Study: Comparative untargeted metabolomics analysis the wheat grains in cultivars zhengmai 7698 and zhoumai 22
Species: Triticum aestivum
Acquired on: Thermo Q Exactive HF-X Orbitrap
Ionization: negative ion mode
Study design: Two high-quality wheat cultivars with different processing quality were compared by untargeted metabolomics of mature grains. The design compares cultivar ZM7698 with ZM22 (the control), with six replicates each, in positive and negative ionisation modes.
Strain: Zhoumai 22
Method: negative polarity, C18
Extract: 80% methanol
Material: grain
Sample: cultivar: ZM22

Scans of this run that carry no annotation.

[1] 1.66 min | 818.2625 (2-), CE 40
#ProductMz|Intensity
118.8670|0.15
218.7379|0.15
300.9922|1.00
367.1629|0.18
443.5919|0.16
710.7227|0.26

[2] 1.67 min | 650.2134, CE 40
#ProductMz|Intensity
89.9271|0.33
135.8970|0.34
146.0462|1.00
236.9289|0.40
300.9698|0.66
301.0099|0.95
340.4111|0.34

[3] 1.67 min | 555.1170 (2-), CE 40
#ProductMz|Intensity
86.9692|0.09
87.0075|0.62
96.4857|0.08
119.0493|0.06
127.0012|0.11
151.0016|0.09
159.1778|0.08
212.9571|0.14
213.0010|1.00
274.6326|0.07
300.9628|0.21
301.0064|0.55
501.1812|0.07
555.1226|0.17
606.0835|0.08
711.7275|0.25

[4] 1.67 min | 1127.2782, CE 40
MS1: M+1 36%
#ProductMz|Intensity
83.0295|0.13
154.8985|0.11
300.9965|1.00
623.1170|0.21
709.8176|0.23

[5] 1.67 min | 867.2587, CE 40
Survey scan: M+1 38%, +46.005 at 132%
#ProductMz|Intensity
167.1097|0.19
300.9823|1.00
301.0424|0.34
367.2330|0.22
377.9705|0.22
393.1545|0.22
844.3530|0.25

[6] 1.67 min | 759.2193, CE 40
#ProductMz|Intensity
190.9933|0.15
300.9789|1.00
404.9570|0.14
466.3217|0.15
709.7765|0.31

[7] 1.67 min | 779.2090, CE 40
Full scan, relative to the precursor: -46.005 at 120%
#ProductMz|Intensity
63.8907|0.24
92.0311|0.21
255.8720|0.19
300.9759|1.00
301.0177|0.33
433.8046|0.20
632.1960|0.23
710.2932|0.39

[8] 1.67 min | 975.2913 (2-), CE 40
#ProductMz|Intensity
139.9420|0.16
201.6329|0.17
300.9994|1.00
327.9506|0.16
637.4385|0.15
641.8586|0.18
709.9190|0.32
971.7987|0.20

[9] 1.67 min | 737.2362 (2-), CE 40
#ProductMz|Intensity
113.0229|0.23
122.0161|0.15
161.0444|0.15
179.0559|0.18
231.0699|0.15
295.3874|0.15
300.9838|1.00
483.3739|0.16
709.9355|0.30
719.6131|0.17
1143.2137|0.18

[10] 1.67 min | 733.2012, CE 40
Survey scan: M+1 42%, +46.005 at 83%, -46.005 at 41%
#ProductMz|Intensity
57.9091|0.17
63.0498|0.21
138.9393|0.23
178.9777|0.23
300.9993|1.00
373.7259|0.20
376.0769|0.22
542.2821|0.20
729.5107|0.22

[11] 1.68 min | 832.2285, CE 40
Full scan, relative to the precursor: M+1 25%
#ProductMz|Intensity
298.2767|0.21
300.9873|1.00
328.0632|0.23
343.1319|0.22
388.4271|0.29
821.1053|0.25

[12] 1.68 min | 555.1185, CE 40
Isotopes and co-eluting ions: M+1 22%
#ProductMz|Intensity
87.0078|0.69
169.0144|0.13
213.0010|1.00
300.9785|0.32
301.0206|0.10
551.1597|0.12
